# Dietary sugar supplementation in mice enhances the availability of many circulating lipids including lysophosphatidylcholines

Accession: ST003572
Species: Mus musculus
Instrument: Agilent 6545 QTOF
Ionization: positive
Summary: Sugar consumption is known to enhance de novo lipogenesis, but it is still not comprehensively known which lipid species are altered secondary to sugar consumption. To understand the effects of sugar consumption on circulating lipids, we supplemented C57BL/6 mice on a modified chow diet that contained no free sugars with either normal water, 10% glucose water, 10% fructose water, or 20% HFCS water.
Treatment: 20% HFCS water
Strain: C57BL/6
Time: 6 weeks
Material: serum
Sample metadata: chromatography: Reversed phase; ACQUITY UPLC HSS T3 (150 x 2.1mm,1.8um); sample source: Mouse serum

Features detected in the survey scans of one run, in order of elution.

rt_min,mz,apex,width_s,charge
17.18,440.4,3.8e2,2,-
17.18,1076.5,3.3e2,9,-
17.19,820.6,1.1e3,5,1
17.20,941.6,2.0e3,12,1
17.20,761.6,8.1e2,2,-
17.20,605.6,4.4e2,6,-
17.20,875.6,4.1e2,12,-
17.20,882.6,8.8e2,7,-
17.20,915.5,6.3e2,13,1
17.20,1055.5,4.8e2,10,-
17.21,746.5,1.0e3,6,1
17.23,757.6,9.8e2,8,-
17.24,756.6,2.3e3,8,1
17.24,883.6,5.1e2,9,-
17.24,220.9,4.0e2,4,-
17.24,824.5,3.8e2,5,-
17.24,917.6,3.6e2,8,-
17.25,634.5,7.4e2,4,-
17.25,547.4,6.2e2,5,-
17.26,694.5,8.2e2,6,1
17.26,708.5,5.9e2,6,1
17.26,242.9,4.9e2,6,-
17.26,758.6,3.5e2,6,-
17.27,750.5,1.3e3,11,-
17.27,569.4,3.8e2,4,-
17.29,744.6,1.1e3,7,1
17.29,820.1,8.6e2,6,-
17.29,650.6,4.3e2,3,-
17.30,766.6,3.8e2,9,-
17.30,582.5,1.2e3,6,1
17.30,819.6,8.7e2,7,1
17.30,665.6,6.3e2,14,-
17.30,919.5,4.6e2,10,1
17.30,1002.5,4.2e2,6,1
17.31,882.0,4.5e2,4,-
17.31,530.4,4.1e2,5,-
17.31,1616.2,3.9e2,5,1
17.31,580.5,3.7e2,3,-
17.32,818.6,7.5e2,9,1
17.32,881.5,4.6e2,6,-
17.33,799.5,2.4e3,8,-
17.33,868.5,1.5e3,8,1
17.33,841.5,8.2e2,9,-
17.33,842.5,7.7e2,6,1
17.33,751.5,7.1e2,9,-
17.33,617.5,5.4e2,5,-
17.33,1595.2,4.8e2,13,-
17.33,844.5,3.9e2,7,-
17.34,980.5,1.1e3,9,1
17.34,918.6,8.2e2,13,-
17.34,893.0,4.6e2,4,-
17.34,1199.4,4.4e2,4,1
17.34,484.4,3.9e2,5,-
17.35,772.1,2.5e3,6,1
17.35,1199.9,5.9e2,6,-
17.35,770.6,5.2e2,8,-
17.35,1151.4,5.2e2,4,1
17.35,1261.3,3.9e2,4,1
17.35,1272.8,3.8e2,5,-
17.35,867.5,2.6e3,9,-
17.35,958.5,1.5e3,9,1
17.35,840.5,1.4e3,9,-
17.35,804.6,7.7e2,8,1
17.35,1196.9,7.3e2,5,1
17.35,744.6,5.8e2,2,-
17.35,1191.8,5.6e2,5,-
17.35,1192.3,5.4e2,6,-
17.35,1205.3,5.0e2,6,1
17.35,1191.3,3.5e2,3,-
17.36,1542.7,1.1e3,4,1
17.36,1151.9,7.0e2,5,1
17.36,1196.4,5.3e2,5,1
17.36,1204.8,4.6e2,5,1
17.36,779.6,3.8e2,4,-
17.36,1261.8,3.7e2,5,-
17.36,866.5,3.4e2,7,-
17.37,726.5,4.1e2,4,-
17.38,800.5,6.9e2,9,-
17.38,813.6,5.3e2,3,-
17.39,794.6,6.2e2,12,-
17.39,798.6,1.3e3,8,-
17.39,184.1,1.1e3,16,-
17.39,673.5,7.2e2,5,1
17.39,704.5,3.4e2,8,-
17.39,700.5,3.3e2,2,-
17.40,1187.9,1.5e3,4,1
17.40,1568.2,7.3e2,5,1
17.40,1230.9,4.3e2,6,-
17.40,1175.9,4.2e2,5,1
17.40,748.5,4.2e2,6,-
17.40,1230.4,3.6e2,5,-
17.41,807.6,2.5e3,7,-
17.41,1188.4,1.2e3,5,1
17.41,796.6,1.2e3,7,1
17.41,687.6,4.8e2,9,-
17.41,1567.7,4.2e2,4,1
17.42,808.1,1.9e3,7,-
17.42,797.1,1.1e3,7,-
17.42,1187.4,9.8e2,4,-
17.42,1546.2,5.8e2,10,-
17.42,1176.4,5.0e2,4,-
17.43,1592.2,1.6e3,6,1
17.43,793.6,1.3e3,7,-
17.43,814.5,5.4e2,5,-
17.44,1201.4,5.2e2,6,-
17.44,1592.7,3.5e2,3,-
17.44,890.5,4.8e2,14,-
17.46,792.6,2.2e3,6,-
17.46,900.6,1.9e3,12,1
17.46,1572.2,1.7e3,7,1
17.46,1212.9,1.4e3,6,1
17.46,1213.4,1.1e3,6,-
17.46,917.6,7.0e2,14,-
17.46,1547.2,6.3e2,9,-
17.46,1200.9,5.7e2,8,1
17.47,848.6,2.2e3,10,-
17.47,833.1,1.9e3,7,-
17.47,821.6,1.3e3,7,1
17.47,1237.9,1.0e3,5,1
17.47,1642.2,9.7e2,5,1
17.47,1212.4,8.9e2,6,-
17.47,1238.4,8.4e2,5,-
17.47,1618.2,8.0e2,5,1
17.47,1598.2,7.3e2,6,-
17.47,1008.5,7.1e2,10,1
17.47,1237.4,6.7e2,6,-
17.47,1226.4,6.0e2,6,-
17.47,868.6,6.0e2,3,-
17.47,1617.7,3.8e2,3,-
17.48,1225.9,6.8e2,5,1
17.48,586.5,4.6e2,4,-
17.48,1225.4,4.5e2,13,-
17.48,1030.5,3.3e2,5,-
17.49,550.6,1.0e3,9,1
17.49,822.1,8.0e2,7,-
17.49,530.4,6.4e2,6,-
17.49,1596.2,1.4e3,6,1
17.49,849.6,1.1e3,11,-
17.49,673.6,4.9e2,4,-
17.49,834.1,4.5e2,10,-
17.50,820.6,9.4e2,4,-
17.50,1574.0,3.2e2,3,-
17.51,742.0,5.9e2,5,-
17.52,854.6,9.9e2,7,1
17.52,1180.2,5.5e2,5,-
17.53,868.7,1.1e3,4,1
17.54,742.5,4.5e2,4,-
17.54,1169.2,4.5e2,7,-
17.54,1179.7,4.1e2,6,1
17.54,804.6,3.3e2,8,-
17.54,936.6,3.3e2,20,-
17.54,859.6,7.2e2,8,1
17.54,818.6,4.1e2,7,-
17.55,775.4,4.5e2,4,-
17.55,1155.7,3.4e2,5,1
17.56,445.4,2.6e3,6,1
17.56,1456.9,2.0e3,6,1
17.56,1478.9,1.6e3,6,1
17.57,858.6,1.3e3,9,-
17.57,774.9,4.5e2,6,-
17.57,1167.7,4.2e2,4,1
17.58,429.4,3.6e2,9,-
17.59,729.5,3.7e2,2,-
17.59,492.4,1.1e3,5,1
17.59,1458.9,6.7e2,6,-
17.59,594.5,3.5e2,5,-
17.59,761.9,3.4e2,3,-
17.60,631.6,7.8e2,6,1
17.60,913.6,3.4e2,4,-
17.61,845.7,5.0e2,15,-
17.61,752.6,4.7e2,2,-
17.62,770.6,3.3e2,7,-
17.63,821.1,1.3e3,14,-
17.63,820.6,1.2e3,7,-
17.63,750.5,1.1e3,7,1
17.64,844.7,9.6e2,10,-
17.64,826.6,8.0e2,11,-
17.64,718.5,5.8e2,7,-
17.64,1546.2,4.4e2,6,-
17.65,1202.9,1.0e3,7,-
17.65,1213.9,9.3e2,7,1
17.65,1537.2,8.8e2,5,1
17.65,1213.4,6.8e2,6,1
17.65,830.6,6.6e2,11,1
17.65,1575.2,5.0e2,6,-
17.65,1618.2,4.0e2,7,1
17.65,159.0,3.4e2,3,-
17.65,799.1,3.4e2,7,-
17.66,1201.4,1.6e3,7,-
17.66,1188.9,5.5e2,8,-
17.66,1191.4,4.1e2,4,-
17.66,1188.4,3.5e2,5,1
17.67,1547.2,4.3e2,6,-
17.67,1007.5,3.6e2,14,-
17.68,1201.9,2.5e3,6,-
17.68,1202.4,2.2e3,7,1
17.68,798.1,1.7e3,7,-
17.68,1536.2,9.0e2,6,-
17.68,710.6,6.3e2,6,1
17.68,1230.9,4.6e2,6,1
17.68,1594.2,2.3e3,6,1
17.68,984.5,1.1e3,13,1
17.68,1594.7,6.1e2,6,1
17.68,568.4,4.3e2,4,-
17.68,796.6,4.2e2,5,-
17.68,1231.4,4.0e2,5,-
17.69,797.6,1.7e3,7,1
17.69,796.1,6.8e2,17,-
17.69,1235.9,5.0e2,6,-
17.69,1244.4,4.9e2,7,-
17.69,907.6,3.9e2,7,-
17.70,1190.9,4.3e2,4,-
17.70,704.5,3.4e2,7,-
17.71,870.6,3.8e2,7,-
17.72,820.6,9.7e2,6,-
17.72,818.6,8.2e2,9,1
17.72,869.5,4.0e2,8,-
17.72,919.1,3.5e2,3,-
17.72,919.6,3.5e2,10,-
17.72,1243.9,3.5e2,5,1
17.73,908.6,4.0e2,19,1
17.73,822.6,3.3e2,13,-
17.73,1006.5,7.5e2,15,-
17.73,944.6,7.5e2,15,1
17.74,538.5,1.6e3,5,-
17.74,866.5,1.6e3,16,1
17.74,520.5,9.5e2,6,1
17.74,1346.1,3.4e2,5,1
17.75,776.6,7.4e2,9,-
17.76,1028.5,3.6e2,11,-
17.76,754.6,3.5e2,6,-
17.76,284.3,3.4e2,6,-
17.77,625.6,1.1e3,7,1
17.77,539.5,6.2e2,6,-
17.78,560.5,2.3e3,5,1
17.78,790.5,2.1e3,6,1
17.78,528.4,4.3e2,74,-
17.78,704.5,3.6e2,8,-
17.78,576.5,3.4e2,5,-
17.78,672.4,3.3e2,8,-
17.78,848.6,5.5e2,6,-
17.79,774.6,6.1e2,9,-
17.79,895.6,6.1e2,17,-
17.79,1272.5,4.0e2,4,-
17.79,744.5,4.0e2,6,-
17.79,917.6,3.8e2,13,-
17.82,716.4,3.8e2,28,-
17.83,429.4,4.5e2,42,-
17.83,752.6,7.9e2,6,1
17.85,643.3,7.8e2,5,-
17.86,627.3,8.0e2,4,-
17.87,748.5,6.4e2,8,1
17.87,338.3,4.7e2,82,-
17.88,687.6,5.2e2,5,-
17.88,335.2,4.4e2,5,-
17.88,744.5,3.7e2,7,-
17.88,673.6,1.6e3,4,1
17.89,608.5,7.6e2,6,-
17.89,484.4,4.8e2,15,-
17.90,586.5,1.0e3,5,1
17.93,744.6,1.1e3,4,1
17.93,766.5,8.6e2,7,1
17.94,858.6,7.5e2,10,1
17.95,822.1,6.7e2,9,-
17.95,822.6,4.6e2,12,-
17.95,704.5,3.9e2,5,-
17.96,445.4,1.8e3,11,1
17.96,820.6,1.2e3,5,-
17.96,1010.6,7.0e2,11,-
17.96,842.6,5.2e2,9,-
17.96,852.6,4.2e2,10,-
17.96,971.6,4.1e2,6,-
17.97,919.6,2.5e3,9,-
17.97,835.1,1.4e3,7,-
17.97,921.6,5.1e2,7,-
17.97,1054.5,3.9e2,3,-
17.98,774.6,1.7e3,10,1
17.98,892.6,1.5e3,9,-
17.98,1032.5,5.0e2,10,-
17.98,870.7,4.6e2,7,-
17.99,850.6,2.2e3,9,1
17.99,920.6,1.4e3,9,-
17.99,823.6,4.8e2,7,-
17.99,1011.6,4.3e2,4,-
17.99,836.1,3.7e2,5,-
17.99,1038.6,3.4e2,3,-
18.00,970.6,5.9e2,9,-
18.00,936.6,4.0e2,19,-
18.02,764.6,2.4e3,10,1
18.02,790.6,4.3e2,8,-
18.03,822.6,4.8e2,9,-
18.04,360.4,1.5e3,6,-
18.04,838.6,1.4e3,11,1
18.04,832.6,8.4e2,5,-
18.05,563.5,1.3e3,6,1
18.05,796.6,4.8e2,12,-
18.05,752.6,4.4e2,5,-
18.06,650.6,1.6e3,6,1
18.07,863.7,5.7e2,6,1
18.07,361.4,4.9e2,5,-
18.07,614.5,3.3e2,4,-
18.07,1470.9,8.7e2,6,-
18.07,824.6,6.3e2,10,1
18.07,369.4,5.3e2,27,-
18.07,607.5,4.1e2,4,-
18.07,748.5,3.3e2,5,-
18.08,799.5,1.7e3,7,-
18.08,1492.9,8.2e2,7,1
18.09,585.5,7.7e2,6,-
18.09,567.4,5.9e2,10,-
18.09,802.6,4.9e2,7,-
18.09,794.6,4.5e2,8,-
18.10,788.6,7.9e2,4,-
18.10,768.9,5.8e2,8,-
18.10,769.4,4.3e2,6,-
18.10,1494.9,3.4e2,5,-
18.11,1471.9,7.3e2,5,1
18.11,720.6,4.1e2,7,-
18.12,529.5,9.4e2,5,1
18.12,761.6,7.2e2,5,1
18.12,716.4,4.2e2,10,-
18.12,704.5,3.4e2,7,-
18.12,696.5,6.5e2,5,-
18.14,1109.7,4.7e2,5,1
18.14,832.6,4.5e2,12,-
18.17,658.5,4.7e2,4,-
18.17,660.5,3.9e2,59,-
18.17,679.5,3.3e2,4,-
18.18,663.5,9.7e2,6,1
18.19,746.6,1.8e3,11,1
18.19,562.5,4.2e2,5,-
18.20,768.6,5.4e2,10,-
18.21,450.4,4.0e2,4,-
18.22,770.6,4.2e2,3,-
18.22,823.5,5.1e2,7,-
18.22,159.0,4.8e2,7,-
18.23,800.6,2.0e3,7,1
18.26,822.5,8.7e2,8,-
18.26,780.6,6.7e2,9,-
18.27,559.5,8.5e2,2,-
18.27,764.6,4.1e2,5,-
18.29,796.6,9.9e2,6,-
18.29,822.6,3.3e2,10,-
18.30,616.5,4.7e2,37,-
18.31,242.9,6.6e2,8,-
18.32,800.6,1.2e3,10,1
18.32,639.5,6.3e2,6,-
18.32,839.6,5.2e2,11,-
18.32,797.6,5.0e2,13,-
18.32,903.6,4.4e2,8,-
18.32,815.6,4.2e2,11,-
18.32,716.4,4.1e2,27,-
18.32,702.5,3.8e2,6,-
18.32,920.6,3.7e2,8,-
18.33,626.6,6.5e2,9,-
18.34,902.6,8.6e2,9,-
18.34,581.6,5.7e2,10,-
18.35,838.6,9.5e2,10,-
18.36,785.6,8.1e2,4,-
18.36,595.6,3.6e2,5,-
18.37,413.4,5.0e2,5,-
18.37,758.6,3.3e2,4,-
18.38,560.5,9.9e2,9,-
18.39,788.6,1.1e3,2,-
18.39,759.6,5.5e2,8,1
18.39,864.5,4.0e2,9,-
18.40,774.5,1.7e3,6,1
18.40,786.7,5.5e2,8,-
18.40,575.5,4.9e2,8,-
18.41,220.9,5.5e2,33,-
18.42,807.6,4.5e2,6,-
18.45,227.0,3.8e2,9,-
18.45,664.5,3.6e2,3,-
18.46,762.6,2.0e3,12,1
18.46,264.9,4.1e2,9,-
18.47,809.6,3.9e2,13,-
18.48,679.5,3.4e2,4,-
18.49,663.5,7.3e2,5,-
18.49,658.5,3.3e2,4,-
18.50,537.5,9.4e2,11,-
18.50,429.4,4.2e2,8,-
18.51,778.7,7.0e2,7,-
18.51,772.6,5.0e2,13,1
18.52,908.6,3.6e2,11,-
18.52,920.6,3.3e2,6,-
18.53,879.6,2.0e3,10,1
18.53,868.6,1.3e3,13,-
18.53,986.6,5.9e2,11,1
18.53,758.6,3.7e2,10,-
18.54,514.4,1.6e3,6,1
18.54,776.6,7.4e2,2,-
18.54,946.6,6.7e2,14,1
18.55,569.5,6.6e2,5,1
18.55,832.6,3.7e2,4,-
18.56,895.6,2.5e3,12,1
18.56,869.6,6.5e2,12,1
18.56,775.9,5.5e2,7,1
18.56,800.1,4.7e2,6,-
18.56,799.6,3.8e2,5,-
18.56,1170.7,3.5e2,5,-
